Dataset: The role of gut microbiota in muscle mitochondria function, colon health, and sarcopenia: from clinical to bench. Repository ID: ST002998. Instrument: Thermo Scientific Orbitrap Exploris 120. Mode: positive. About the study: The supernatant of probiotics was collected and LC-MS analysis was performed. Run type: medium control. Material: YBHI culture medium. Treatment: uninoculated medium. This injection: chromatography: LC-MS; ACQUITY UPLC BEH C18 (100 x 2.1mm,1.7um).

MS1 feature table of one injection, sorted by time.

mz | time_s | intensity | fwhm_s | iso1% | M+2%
141.1 | 196 | 2.3e5 | 13 | - | -
202.1 | 196 | 3.4e6 | 3 | - | -
169.3 | 196 | 1.0e6 | 3 | 13 | -
84.1 | 196 | 9.1e5 | 5 | - | -
472.2 | 197 | 3.2e6 | 3 | 18 | 11
510.2 | 197 | 1.2e6 | 3 | - | -
574.3 | 197 | 8.9e5 | 3 | - | -
812.4 | 197 | 5.8e5 | 4 | 68 | -
242.1 | 197 | 4.5e5 | 3 | - | -
485.2 | 197 | 4.1e5 | 5 | - | -
114.1 | 197 | 3.7e5 | 7 | - | -
418.2 | 197 | 3.1e5 | 11 | - | -
177.1 | 198 | 3.5e6 | 5 | - | -
835.4 | 198 | 3.3e6 | 3 | 42 | 17
686.4 | 198 | 3.2e6 | 3 | 34 | -
620.3 | 198 | 3.1e6 | 3 | 30 | -
209.1 | 198 | 3.0e6 | 4 | 14 | -
528.3 | 198 | 2.8e6 | 4 | - | -
431.2 | 198 | 2.6e6 | 3 | 21 | -
435.2 | 198 | 1.8e6 | 3 | 23 | -
459.3 | 198 | 1.8e6 | 3 | - | -
88.5 | 198 | 1.7e6 | 3 | - | -
983.6 | 198 | 1.2e6 | 3 | 55 | -
276.1 | 198 | 1.1e6 | 12 | - | -
422.2 | 198 | 1.1e6 | 5 | - | -
745.4 | 198 | 8.1e5 | 5 | 52 | -
658.2 | 198 | 6.9e5 | 3 | 44 | -
1047.5 | 198 | 6.9e5 | 4 | 82 | -
328.2 | 198 | 5.9e5 | 8 | - | -
114.0 | 198 | 5.4e5 | 3 | - | -
478.2 | 198 | 5.3e5 | 8 | - | -
623.3 | 198 | 5.3e5 | 3 | - | -
261.1 | 198 | 5.1e5 | 5 | - | -
377.2 | 198 | 4.8e5 | 9 | - | -
274.1 | 198 | 4.7e5 | 4 | - | -
600.3 | 198 | 4.2e5 | 5 | - | -
438.2 | 198 | 4.0e5 | 5 | - | -
549.8 | 198 | 3.7e5 | 5 | - | -
852.4 | 198 | 3.7e5 | 11 | - | -
310.1 | 198 | 3.6e5 | 7 | - | -
860.3 | 198 | 3.6e5 | 6 | - | -
284.1 | 198 | 3.5e5 | 5 | - | -
550.3 | 198 | 3.5e5 | 3 | - | -
539.3 | 198 | 3.3e5 | 5 | - | -
185.1 | 198 | 2.9e5 | 17 | - | -
883.5 | 198 | 2.9e5 | 7 | - | -
314.2 | 198 | 1.3e6 | 3 | - | -
168.1 | 198 | 1.1e6 | 4 | 17 | -
423.2 | 198 | 1.1e6 | 5 | 33 | -
316.2 | 198 | 7.6e5 | 7 | - | -
384.2 | 198 | 7.0e5 | 5 | - | -
834.4 | 198 | 6.9e5 | 2 | - | -
206.1 | 198 | 6.9e5 | 3 | - | -
338.1 | 198 | 5.3e5 | 7 | - | -
518.2 | 198 | 5.2e5 | 5 | - | -
124.1 | 198 | 4.5e5 | 3 | - | -
388.2 | 198 | 4.3e5 | 4 | - | -
490.3 | 198 | 4.2e5 | 3 | - | -
599.3 | 198 | 2.5e5 | 3 | - | -
296.1 | 199 | 2.5e6 | 3 | - | -
241.1 | 199 | 1.3e6 | 3 | - | -
748.4 | 199 | 8.8e5 | 3 | - | -
710.4 | 199 | 8.2e5 | 3 | - | -
240.1 | 199 | 7.8e5 | 4 | - | -
1056.6 | 199 | 2.8e5 | 2 | - | -
894.5 | 199 | 2.8e5 | 5 | - | -
223.1 | 199 | 2.7e5 | 4 | - | -
326.2 | 200 | 2.4e6 | 3 | - | -
329.2 | 200 | 2.3e6 | 5 | 16 | 9
239.1 | 200 | 2.1e6 | 3 | - | -
373.3 | 200 | 1.7e6 | 3 | - | -
128.1 | 200 | 6.2e5 | 14 | - | -
243.1 | 200 | 3.7e5 | 6 | - | -
766.4 | 200 | 2.7e5 | 3 | - | -
198.1 | 200 | 2.4e5 | 4 | - | -
593.3 | 200 | 2.3e5 | 3 | - | -
100.1 | 200 | 2.3e5 | 9 | - | -
440.2 | 200 | 2.5e6 | 5 | 26 | -
143.1 | 200 | 2.4e6 | 3 | - | -
280.1 | 200 | 2.2e6 | 4 | - | -
195.1 | 200 | 1.7e6 | 3 | - | -
72.1 | 200 | 1.6e6 | 4 | - | -
653.4 | 200 | 1.2e6 | 3 | 28 | -
278.1 | 200 | 1.1e6 | 3 | - | -
213.1 | 200 | 9.5e5 | 3 | 17 | -
194.1 | 200 | 9.4e5 | 5 | - | -
291.1 | 200 | 8.3e5 | 4 | - | -
342.2 | 200 | 6.7e5 | 2 | - | -
453.2 | 200 | 6.6e5 | 9 | - | -
190.1 | 200 | 6.0e5 | 2 | - | -
337.2 | 200 | 5.9e5 | 3 | - | -
367.2 | 200 | 5.8e5 | 9 | - | -
157.1 | 200 | 5.0e5 | 3 | - | -
126.1 | 200 | 3.6e5 | 13 | - | -
741.4 | 200 | 3.5e5 | 5 | - | -
465.2 | 200 | 3.4e5 | 4 | - | -
364.2 | 200 | 2.7e5 | 5 | - | -
511.3 | 200 | 2.6e5 | 9 | - | -
464.2 | 200 | 2.3e5 | 3 | - | -
559.3 | 201 | 3.8e6 | 3 | 34 | -
619.3 | 201 | 3.2e6 | 3 | - | -
644.3 | 201 | 2.6e6 | 3 | - | -
698.3 | 201 | 2.5e6 | 3 | 42 | -
738.4 | 201 | 2.3e6 | 5 | 43 | -
408.2 | 201 | 2.2e6 | 3 | - | -
867.4 | 201 | 2.2e6 | 3 | - | -
583.3 | 201 | 2.1e6 | 3 | - | -
244.1 | 201 | 2.1e6 | 3 | - | -
756.4 | 201 | 1.9e6 | 3 | 43 | -
81.3 | 201 | 1.9e6 | 3 | - | -
768.3 | 201 | 1.9e6 | 2 | 43 | -
829.4 | 201 | 1.9e6 | 3 | 56 | -
229.2 | 201 | 1.9e6 | 3 | - | -
626.3 | 201 | 1.8e6 | 3 | - | -
711.4 | 201 | 1.8e6 | 3 | 48 | -
286.2 | 201 | 1.7e6 | 3 | 13 | -
711.9 | 201 | 1.5e6 | 2 | - | -
1036.6 | 201 | 1.5e6 | 4 | - | -
859.5 | 201 | 1.4e6 | 3 | - | -
456.3 | 201 | 1.3e6 | 3 | - | -
383.2 | 201 | 1.3e6 | 3 | - | -
426.2 | 201 | 1.3e6 | 3 | 25 | -
662.3 | 201 | 1.2e6 | 3 | 35 | -
534.3 | 201 | 1.1e6 | 3 | 15 | -
1036.1 | 201 | 1.1e6 | 3 | 64 | -
612.3 | 201 | 1.1e6 | 3 | 22 | -
897.4 | 201 | 8.8e5 | 3 | - | -
635.2 | 201 | 8.1e5 | 5 | 32 | -
283.1 | 201 | 8.1e5 | 7 | - | -
443.2 | 201 | 7.6e5 | 3 | - | -
736.9 | 201 | 7.1e5 | 6 | - | -
736.4 | 201 | 7.0e5 | 5 | 50 | -
417.2 | 201 | 6.9e5 | 6 | - | -
553.2 | 201 | 6.8e5 | 5 | 56 | -
1055.6 | 201 | 6.7e5 | 4 | - | -
572.2 | 201 | 6.6e5 | 2 | - | -
484.3 | 201 | 6.1e5 | 3 | - | -
318.2 | 201 | 6.1e5 | 3 | - | -
471.2 | 201 | 6.0e5 | 8 | - | -
1055.1 | 201 | 5.9e5 | 6 | 77 | -
447.2 | 201 | 5.7e5 | 4 | - | -
818.5 | 201 | 5.5e5 | 3 | - | -
403.2 | 201 | 5.4e5 | 9 | - | -
319.2 | 201 | 5.1e5 | 3 | - | -
1044.6 | 201 | 4.9e5 | 5 | - | -
175.1 | 201 | 4.8e5 | 4 | - | -
461.2 | 201 | 4.5e5 | 7 | - | -
302.2 | 201 | 4.3e5 | 4 | - | -
260.2 | 201 | 4.1e5 | 4 | - | -
305.2 | 201 | 3.8e5 | 3 | - | -
449.2 | 201 | 3.8e5 | 3 | - | -
713.9 | 201 | 3.7e5 | 6 | - | -
211.1 | 201 | 3.6e5 | 4 | - | -
494.3 | 201 | 3.5e5 | 3 | - | -
755.4 | 201 | 3.5e5 | 6 | - | -
628.2 | 201 | 3.4e5 | 5 | - | -
219.1 | 201 | 3.2e5 | 2 | - | -
690.4 | 201 | 3.0e5 | 12 | - | -
463.3 | 201 | 3.0e5 | 3 | - | -
592.3 | 201 | 2.5e5 | 5 | - | -
532.3 | 201 | 2.4e5 | 7 | - | -
253.1 | 202 | 1.9e6 | 4 | - | -
752.9 | 202 | 1.9e6 | 3 | 31 | -
405.2 | 202 | 1.8e6 | 3 | 28 | -
763.9 | 202 | 1.6e6 | 4 | - | -
764.4 | 202 | 1.5e6 | 4 | - | -
204.1 | 202 | 1.2e6 | 3 | - | -
709.3 | 202 | 1.1e6 | 3 | - | -
237.1 | 202 | 9.8e5 | 3 | - | -
300.2 | 202 | 9.5e5 | 3 | - | -
212.1 | 202 | 6.1e5 | 3 | - | -
640.9 | 202 | 5.5e5 | 3 | - | -
766.9 | 202 | 5.1e5 | 2 | - | -
73.2 | 202 | 4.3e5 | 3 | - | -
488.3 | 202 | 3.9e5 | 3 | 44 | -
275.0 | 202 | 3.7e5 | 3 | - | -
101.1 | 202 | 3.3e5 | 3 | - | -
782.9 | 202 | 2.7e5 | 3 | - | -
390.2 | 202 | 2.7e5 | 6 | - | -
199.1 | 202 | 2.7e5 | 5 | - | -
320.2 | 202 | 2.4e6 | 3 | - | -
567.3 | 202 | 1.6e6 | 2 | - | -
667.3 | 202 | 1.5e6 | 4 | - | -
202.1 | 202 | 1.3e6 | 3 | - | -
1047.6 | 202 | 1.0e6 | 2 | - | -
610.3 | 202 | 8.5e5 | 3 | - | -
382.2 | 202 | 8.3e5 | 3 | - | -
541.2 | 202 | 6.6e5 | 4 | - | -
365.2 | 202 | 6.1e5 | 3 | - | -
479.2 | 202 | 4.9e5 | 5 | - | -
368.2 | 202 | 4.4e5 | 3 | - | -
642.3 | 202 | 4.0e5 | 3 | - | -
325.1 | 202 | 3.2e5 | 4 | - | -
1001.5 | 202 | 2.7e5 | 3 | - | -
821.4 | 203 | 3.1e6 | 3 | 44 | -
191.0 | 203 | 1.5e6 | 2 | - | -
865.4 | 203 | 1.3e6 | 3 | - | -
776.3 | 203 | 1.3e6 | 3 | - | -
372.2 | 203 | 1.0e6 | 2 | - | -
273.1 | 203 | 4.6e5 | 3 | - | -
307.0 | 204 | 1.8e6 | 3 | - | -
798.3 | 204 | 1.6e6 | 3 | - | -
285.0 | 204 | 1.1e6 | 3 | - | -
249.1 | 204 | 5.0e5 | 6 | - | -
623.5 | 206 | 3.7e6 | 2 | - | -
409.1 | 206 | 3.6e6 | 2 | - | -
1036.0 | 206 | 3.5e6 | 2 | 42 | -
734.5 | 206 | 3.0e6 | 2 | - | -
857.5 | 206 | 2.9e6 | 2 | - | -
828.5 | 206 | 2.9e6 | 3 | - | -
665.0 | 206 | 2.7e6 | 3 | - | -
583.0 | 206 | 2.4e6 | 4 | - | -
635.5 | 206 | 1.9e6 | 3 | - | -
553.5 | 206 | 1.7e6 | 3 | - | -
638.0 | 206 | 1.7e6 | 3 | - | -
652.5 | 206 | 1.7e6 | 3 | - | -
1060.0 | 206 | 1.4e6 | 3 | - | -
221.0 | 206 | 1.3e6 | 4 | - | -
983.1 | 206 | 1.3e6 | 3 | - | -
611.5 | 206 | 1.3e6 | 3 | - | -
790.5 | 206 | 9.4e5 | 3 | - | -
831.5 | 206 | 8.2e5 | 3 | - | -
385.1 | 206 | 7.7e5 | 4 | - | -
1045.5 | 206 | 6.6e5 | 8 | - | -
87.8 | 206 | 5.5e5 | 3 | - | -
317.1 | 206 | 4.6e5 | 5 | - | -
706.4 | 206 | 3.5e6 | 3 | - | -
802.0 | 206 | 3.5e6 | 3 | 38 | -
705.5 | 206 | 3.1e6 | 3 | - | -
978.0 | 206 | 3.1e6 | 3 | 28 | -
1089.0 | 206 | 3.0e6 | 3 | 38 | -
787.5 | 206 | 3.0e6 | 3 | - | -
855.0 | 206 | 2.9e6 | 3 | 39 | -
691.5 | 206 | 2.5e6 | 3 | - | -
1031.0 | 206 | 2.3e6 | 3 | 27 | -
884.0 | 206 | 2.3e6 | 3 | - | -
898.5 | 206 | 2.3e6 | 3 | - | -
840.5 | 206 | 2.2e6 | 2 | - | -
609.5 | 206 | 2.2e6 | 4 | - | -
758.5 | 206 | 2.1e6 | 3 | - | -
728.4 | 206 | 2.0e6 | 3 | 35 | -
910.5 | 206 | 2.0e6 | 5 | - | -
869.5 | 206 | 2.0e6 | 2 | - | -
937.0 | 206 | 1.9e6 | 3 | - | -
826.0 | 206 | 1.9e6 | 3 | - | -
75.4 | 206 | 1.9e6 | 3 | - | -
747.0 | 206 | 1.9e6 | 3 | - | -
908.0 | 206 | 1.9e6 | 4 | - | -
750.3 | 206 | 1.8e6 | 2 | - | -
884.5 | 206 | 1.8e6 | 3 | - | -
756.0 | 206 | 1.7e6 | 3 | - | -
676.5 | 206 | 1.6e6 | 3 | - | -
674.0 | 206 | 1.6e6 | 4 | - | -
717.5 | 206 | 1.6e6 | 3 | - | -
788.0 | 206 | 1.5e6 | 4 | - | -
837.9 | 206 | 1.4e6 | 3 | - | -
799.5 | 206 | 1.4e6 | 4 | - | -
881.5 | 206 | 1.4e6 | 3 | - | -
1019.0 | 206 | 1.4e6 | 3 | - | -
829.0 | 206 | 1.3e6 | 4 | - | -
922.5 | 206 | 1.3e6 | 2 | - | -
1113.0 | 206 | 1.3e6 | 3 | - | -
899.0 | 206 | 1.2e6 | 3 | - | -
715.0 | 206 | 1.2e6 | 5 | - | -
797.3 | 206 | 1.1e6 | 5 | - | -
84.6 | 206 | 1.0e6 | 5 | - | -
990.0 | 206 | 1.0e6 | 5 | - | -
694.0 | 206 | 9.6e5 | 3 | - | -
952.0 | 206 | 9.3e5 | 4 | - | -
923.0 | 206 | 8.1e5 | 2 | - | -
93.7 | 206 | 7.9e5 | 3 | - | -
841.0 | 206 | 6.8e5 | 3 | - | -
1002.0 | 206 | 6.2e5 | 4 | - | -
78.1 | 206 | 5.6e5 | 4 | - | -
636.0 | 206 | 5.6e5 | 6 | - | -
800.0 | 206 | 5.5e5 | 3 | - | -
744.0 | 207 | 3.7e6 | 3 | - | -
568.5 | 207 | 3.2e6 | 4 | - | -
662.0 | 207 | 3.2e6 | 3 | - | -
580.0 | 207 | 2.8e6 | 5 | - | -
720.5 | 207 | 2.6e6 | 3 | - | -
814.5 | 207 | 2.5e6 | 3 | - | -
154.1 | 207 | 2.4e6 | 3 | - | -
650.5 | 207 | 2.3e6 | 5 | - | -
773.5 | 207 | 2.3e6 | 3 | - | -
808.9 | 207 | 2.3e6 | 4 | - | -
802.5 | 207 | 2.2e6 | 3 | - | -
761.5 | 207 | 2.1e6 | 2 | - | -
527.5 | 207 | 2.0e6 | 3 | - | -
732.5 | 207 | 1.9e6 | 3 | - | -
703.5 | 207 | 1.8e6 | 5 | - | -
473.0 | 207 | 1.8e6 | 7 | - | -
890.9 | 207 | 1.8e6 | 4 | - | -
785.5 | 207 | 1.7e6 | 3 | - | -
579.0 | 207 | 1.5e6 | 7 | - | -
855.5 | 207 | 1.4e6 | 3 | - | -
796.9 | 207 | 1.4e6 | 5 | 47 | -
867.5 | 207 | 1.3e6 | 3 | - | -
775.4 | 207 | 1.3e6 | 3 | - | -
896.5 | 207 | 1.3e6 | 3 | - | -
136.0 | 207 | 1.2e6 | 4 | - | -
908.5 | 207 | 1.2e6 | 5 | - | -
966.5 | 207 | 1.2e6 | 4 | - | -
391.0 | 207 | 1.2e6 | 5 | - | -
937.5 | 207 | 1.2e6 | 4 | - | -
972.9 | 207 | 1.2e6 | 5 | - | -
521.1 | 207 | 1.1e6 | 2 | - | -
920.0 | 207 | 1.1e6 | 3 | - | -
978.5 | 207 | 9.5e5 | 3 | - | -
749.5 | 207 | 9.0e5 | 3 | - | -
949.5 | 207 | 7.8e5 | 5 | - | -
878.9 | 207 | 7.6e5 | 5 | - | -
633.0 | 207 | 7.2e5 | 3 | - | -
1101.5 | 207 | 7.2e5 | 4 | - | -
1031.5 | 207 | 7.1e5 | 2 | - | -
668.2 | 207 | 5.5e5 | 7 | - | -
852.5 | 207 | 5.4e5 | 3 | - | -
531.0 | 207 | 3.5e5 | 7 | - | -
226.2 | 208 | 3.6e6 | 4 | - | -
726.9 | 208 | 2.6e6 | 5 | 17 | -
644.9 | 208 | 2.5e6 | 5 | - | -
902.0 | 208 | 2.4e6 | 3 | - | -
597.5 | 208 | 2.3e6 | 3 | - | -
679.5 | 208 | 2.2e6 | 3 | - | -
764.4 | 208 | 2.1e6 | 3 | - | -
786.4 | 208 | 2.0e6 | 3 | - | -
774.9 | 208 | 2.0e6 | 3 | 58 | -
744.5 | 208 | 1.9e6 | 3 | - | -
387.1 | 208 | 1.9e6 | 3 | - | -
763.9 | 208 | 1.9e6 | 3 | 36 | -
480.9 | 208 | 1.7e6 | 5 | - | -
638.5 | 208 | 1.6e6 | 3 | - | -
662.5 | 208 | 1.5e6 | 2 | - | -
633.1 | 208 | 1.3e6 | 3 | - | -
580.5 | 208 | 1.3e6 | 3 | - | -
826.5 | 208 | 1.3e6 | 5 | - | -
551.1 | 208 | 1.3e6 | 3 | - | -
984.1 | 208 | 1.2e6 | 3 | - | -
715.5 | 208 | 1.2e6 | 3 | - | -
145.0 | 208 | 1.2e6 | 7 | - | -
621.5 | 208 | 1.1e6 | 2 | - | -
550.9 | 208 | 8.6e5 | 3 | - | -
633.4 | 208 | 7.7e5 | 3 | - | -
838.4 | 208 | 7.4e5 | 3 | - | -
467.2 | 208 | 7.2e5 | 3 | - | -
685.0 | 208 | 7.1e5 | 4 | 56 | -
753.9 | 208 | 5.4e5 | 3 | - | -
562.9 | 208 | 2.1e6 | 5 | - | -
415.0 | 208 | 1.5e6 | 6 | - | -
268.0 | 208 | 1.4e6 | 3 | - | -
286.0 | 208 | 1.4e6 | 3 | - | -
465.2 | 208 | 1.1e6 | 2 | - | -
102.1 | 208 | 1.0e6 | 11 | - | -
753.4 | 208 | 1.0e6 | 3 | - | -
487.1 | 208 | 8.6e5 | 6 | - | -
508.1 | 208 | 6.2e5 | 2 | - | -
275.0 | 208 | 5.0e5 | 4 | - | -
509.2 | 208 | 4.9e5 | 2 | - | -
551.4 | 208 | 4.5e5 | 3 | - | -
590.1 | 208 | 4.3e5 | 3 | - | -
767.9 | 208 | 4.3e5 | 3 | - | -
510.4 | 208 | 2.7e5 | 3 | - | -
240.1 | 209 | 3.4e6 | 3 | - | -
333.0 | 209 | 2.0e6 | 5 | - | -
74.1 | 209 | 1.6e6 | 7 | - | -
398.9 | 209 | 1.4e6 | 6 | - | -
443.2 | 209 | 9.2e5 | 3 | - | -
544.3 | 209 | 7.8e5 | 2 | - | -
798.3 | 209 | 7.7e5 | 3 | - | -
566.2 | 209 | 7.2e5 | 3 | - | -
445.2 | 209 | 5.3e5 | 4 | - | -
1104.6 | 209 | 4.5e5 | 5 | - | -
750.9 | 209 | 4.2e5 | 3 | - | -
727.4 | 209 | 2.8e5 | 3 | - | -
250.9 | 210 | 2.5e6 | 7 | - | -
304.2 | 210 | 2.2e6 | 3 | - | -
200.1 | 210 | 2.0e6 | 3 | - | -
372.2 | 210 | 1.9e6 | 3 | - | -
266.1 | 210 | 1.7e6 | 2 | - | -
394.2 | 210 | 1.5e6 | 2 | - | -
316.9 | 210 | 9.6e5 | 5 | - | -
386.2 | 210 | 9.2e5 | 3 | - | -
416.1 | 210 | 8.9e5 | 2 | - | -
496.2 | 210 | 7.8e5 | 3 | - | -
593.3 | 210 | 5.7e5 | 3 | - | -
313.1 | 210 | 4.5e5 | 4 | - | -
310.0 | 210 | 4.2e5 | 3 | - | -
398.1 | 210 | 2.6e5 | 3 | - | -
389.2 | 210 | 3.2e6 | 3 | - | -
125.0 | 210 | 3.0e6 | 3 | - | -
265.1 | 210 | 2.1e6 | 6 | - | -
310.2 | 210 | 1.6e6 | 3 | - | -
474.3 | 210 | 1.2e6 | 3 | - | -
274.1 | 210 | 9.6e5 | 4 | - | -
193.1 | 210 | 6.8e5 | 3 | - | -
291.1 | 210 | 6.8e5 | 4 | - | -
758.3 | 210 | 5.5e5 | 3 | - | -
571.3 | 210 | 5.1e5 | 5 | - | -
461.2 | 210 | 4.3e5 | 3 | - | -
514.3 | 211 | 3.6e6 | 6 | 24 | -
